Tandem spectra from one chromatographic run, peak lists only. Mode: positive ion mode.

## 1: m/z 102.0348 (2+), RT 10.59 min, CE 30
56.9659(58) 59.0615(29) 60.0453(100) 61.0408(7) 61.0489(6) 67.5108(19) 76.5160(25) 79.0187(16) 85.5213(5) 88.0241(31)

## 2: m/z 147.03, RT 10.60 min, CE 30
64.9283(5) 72.0818(9) 97.0084(5) 122.0198(8) 123.9650(29) 124.0154(100) 142.0257(33) 147.0314(9)

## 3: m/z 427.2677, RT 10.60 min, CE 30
72.0817(2) 307.8040(1) 338.3069(2) 339.3020(1) 427.2671(100)

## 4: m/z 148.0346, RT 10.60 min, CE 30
64.9282(5) 84.0452(5) 97.0085(6) 123.9650(23) 124.0153(100) 142.0261(32)

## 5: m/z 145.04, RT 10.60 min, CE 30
62.9301(8) 72.0818(4) 81.0153(8) 90.0205(14) 97.0086(7) 121.9668(55) 122.0198(100)

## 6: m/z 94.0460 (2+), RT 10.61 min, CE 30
59.5222(14) 68.5273(10) 71.0299(100) 71.5306(16) 72.0289(8) 80.0352(67) 80.5359(9) 81.0339(7) 82.5379(12)

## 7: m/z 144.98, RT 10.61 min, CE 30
62.9301(9) 81.0152(10) 84.9606(4) 90.0205(14) 97.0085(6) 121.9667(55) 122.0198(100)

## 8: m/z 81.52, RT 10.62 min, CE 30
55.2292(100)

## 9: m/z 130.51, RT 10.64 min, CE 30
77.9994(5) 87.0049(100) 88.0050(15) 88.0241(21) 96.0102(20) 97.0103(24) 97.0292(12) 113.9644(11)

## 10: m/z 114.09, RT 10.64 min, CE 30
71.0297(100) 80.0349(46) 114.0917(20)

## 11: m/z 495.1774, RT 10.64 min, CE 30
130.0650(100)

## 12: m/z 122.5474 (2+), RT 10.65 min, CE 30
56.9658(33) 58.5055(4) 67.5106(13) 70.0133(7) 76.5160(14) 79.0186(61) 88.0240(100) 88.5258(5) 90.5264(4) 97.0292(10)
99.5316(5)

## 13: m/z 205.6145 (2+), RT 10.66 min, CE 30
58.9095(4) 70.1508(4) 72.1853(4) 82.3431(4) 121.1676(4) 138.5661(5) 139.9822(7) 141.9782(100) 164.9941(11) 183.0047(9)
192.7993(5) 258.0403(5)

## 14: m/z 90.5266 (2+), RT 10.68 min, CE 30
50.0717(89) 56.0261(83) 68.3340(79) 72.0820(100) 83.1983(83) 83.7866(86) 96.3318(81) 99.0503(92) 100.5832(85) 124.9586(95)
132.4665(82) 134.3313(85)

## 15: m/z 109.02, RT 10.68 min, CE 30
86.0072(10) 87.0049(100) 96.0102(31)

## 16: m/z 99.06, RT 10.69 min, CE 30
57.0456(100)

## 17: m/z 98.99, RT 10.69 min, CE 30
56.9657(8) 57.0456(100)

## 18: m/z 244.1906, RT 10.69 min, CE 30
57.0706(5) 67.0550(5) 69.0708(4) 81.0704(17) 83.0861(17) 95.0860(13) 97.1018(8) 107.0859(9) 114.0918(4) 121.1014(8)
124.1127(5) 163.1485(32) 173.1322(8) 180.1744(52) 181.1590(12) 181.1785(5) 198.1853(12) 226.1796(100) 227.1832(10)

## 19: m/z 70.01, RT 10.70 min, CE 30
55.7337(93) 61.9892(100) 68.0094(85)

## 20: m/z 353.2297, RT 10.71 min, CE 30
137.0251(12) 145.9864(12) 164.8896(11) 237.2466(14) 353.2292(100)

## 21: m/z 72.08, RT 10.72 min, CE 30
55.0553(59) 56.0505(3) 57.0583(23) 72.0817(100)

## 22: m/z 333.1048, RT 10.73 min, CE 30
50.9435(1) 56.0375(1) 64.0802(1) 77.8869(1) 93.0372(2) 114.0391(1) 165.1918(1) 192.1573(1) 194.9438(1) 236.1344(2)
315.0928(7) 328.8060(2) 333.1040(100)

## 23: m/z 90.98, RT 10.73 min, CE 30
90.7402(100)

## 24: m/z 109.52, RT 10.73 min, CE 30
87.0050(100) 96.0103(26)

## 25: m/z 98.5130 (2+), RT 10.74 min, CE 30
56.9657(10) 57.0457(100) 116.9950(8)

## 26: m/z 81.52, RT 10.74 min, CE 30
54.0345(100) 58.5977(92) 66.7695(95)

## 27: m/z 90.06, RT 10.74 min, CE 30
52.0526(26) 52.2016(27) 56.9656(51) 72.0816(100) 77.7799(25)

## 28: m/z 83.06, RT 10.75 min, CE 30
55.2818(21) 59.8317(20) 62.4758(20) 66.0715(21) 83.0613(100)

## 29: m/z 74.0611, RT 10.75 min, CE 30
55.7957(2) 56.0506(33) 57.0345(14) 58.0298(2) 59.8154(2) 63.3108(1) 65.7516(2) 66.2109(2) 72.4855(2) 74.0610(100)

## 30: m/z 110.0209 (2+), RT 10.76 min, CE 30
76.5161(6) 85.5213(4) 87.0050(100) 87.5064(5) 96.0103(32) 98.5130(8) 113.9645(24) 131.9749(17)

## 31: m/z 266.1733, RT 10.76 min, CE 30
67.9281(21) 172.1935(23) 180.8741(20) 184.8011(20) 206.0095(21) 244.9096(21) 266.1751(100)

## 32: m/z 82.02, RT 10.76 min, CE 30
59.0501(52) 60.0455(34) 61.0291(28) 73.0660(35) 74.0607(34) 74.0972(100)

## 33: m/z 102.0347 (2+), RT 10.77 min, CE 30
56.9658(71) 59.0614(32) 60.0454(100) 61.0406(8) 61.0488(7) 67.5109(22) 76.5162(22) 79.0188(26) 88.0242(33)

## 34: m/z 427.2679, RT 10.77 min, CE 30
51.5174(2) 72.0817(2) 87.8463(2) 215.7247(2) 336.6334(3) 338.3072(3) 427.2673(100)

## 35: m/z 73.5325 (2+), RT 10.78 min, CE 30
56.0506(100) 56.0585(21) 57.0346(45) 57.0709(10) 140.8924(4)

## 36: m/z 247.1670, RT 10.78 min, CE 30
124.0876(100)

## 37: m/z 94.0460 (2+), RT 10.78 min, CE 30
59.5220(12) 68.5273(12) 71.0300(100) 71.5304(17) 72.0289(9) 80.0352(72) 80.5359(9) 81.0339(7) 82.5380(12) 91.5432(4)
100.0251(4)

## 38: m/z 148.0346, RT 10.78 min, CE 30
64.9282(7) 97.0084(7) 122.0199(7) 123.9647(29) 124.0155(100) 125.0190(5) 142.0258(33)

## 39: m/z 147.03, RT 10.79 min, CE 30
64.9283(5) 72.0817(5) 97.0083(6) 122.0200(6) 123.9650(30) 124.0155(100) 142.0257(31) 147.0314(9)

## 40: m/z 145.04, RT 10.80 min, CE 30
62.9300(10) 81.0151(11) 90.0203(15) 97.0084(7) 121.9666(62) 122.0197(100)

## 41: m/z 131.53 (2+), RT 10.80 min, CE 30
56.9657(13) 60.0453(9) 67.5107(5) 76.5160(42) 77.0136(4) 77.9993(5) 79.0186(8) 85.5211(32) 87.0048(100) 87.5064(9)
88.0049(47) 88.0240(67) 88.5210(6) 89.0027(12) 96.0101(23) 97.0102(70) 97.0292(39) 98.0079(21) 98.5128(20) 99.5127(30)
99.5315(9) 100.5106(10) 106.0154(8) 108.5180(13) 109.5159(4) 113.9642(13) 115.9647(8) 133.9750(8)

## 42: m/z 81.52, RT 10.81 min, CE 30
50.4848(65) 54.0348(100) 68.1547(64) 69.6206(59)

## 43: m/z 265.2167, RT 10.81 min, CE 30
72.9293(68) 76.8889(61) 95.0859(86) 111.0806(100) 159.1163(75) 190.9632(80) 265.2158(68)

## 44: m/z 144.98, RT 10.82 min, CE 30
62.9300(11) 81.0151(12) 84.9606(5) 90.0204(15) 97.0082(7) 121.9666(67) 122.0197(100)

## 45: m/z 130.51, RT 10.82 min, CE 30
77.9995(4) 87.0048(100) 88.0049(14) 88.0240(23) 96.0101(21) 97.0102(23) 97.0291(12) 113.9643(11)

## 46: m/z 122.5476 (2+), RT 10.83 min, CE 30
56.9658(33) 58.5054(6) 67.5107(13) 70.0134(6) 76.5160(13) 79.0187(62) 88.0241(100) 88.5259(5) 90.5265(5) 97.0292(11)
99.5317(6)

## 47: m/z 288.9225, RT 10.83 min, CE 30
86.0975(5) 90.9774(100) 92.0997(5) 130.0654(6)

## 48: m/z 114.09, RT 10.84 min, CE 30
62.0246(5) 71.0299(100) 80.0352(46) 114.0920(19)

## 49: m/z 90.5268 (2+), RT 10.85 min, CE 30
54.6725(100) 54.7397(85) 56.9658(78) 84.4145(88) 105.4217(85) 114.1881(82)

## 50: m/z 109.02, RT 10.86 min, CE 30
86.0070(8) 87.0048(100) 96.0101(31)

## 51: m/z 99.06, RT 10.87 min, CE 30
57.0457(100)

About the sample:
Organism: Zea mays
Acquired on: Thermo Q Exactive Orbitrap
Method: positive mode
Material: Maize kernel
Treatment: control temperature (normal day / normal night)
Time: 16 days after pollination
Run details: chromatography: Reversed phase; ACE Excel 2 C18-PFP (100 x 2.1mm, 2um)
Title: 2014 Biotron Experiment Metabolites
Accession: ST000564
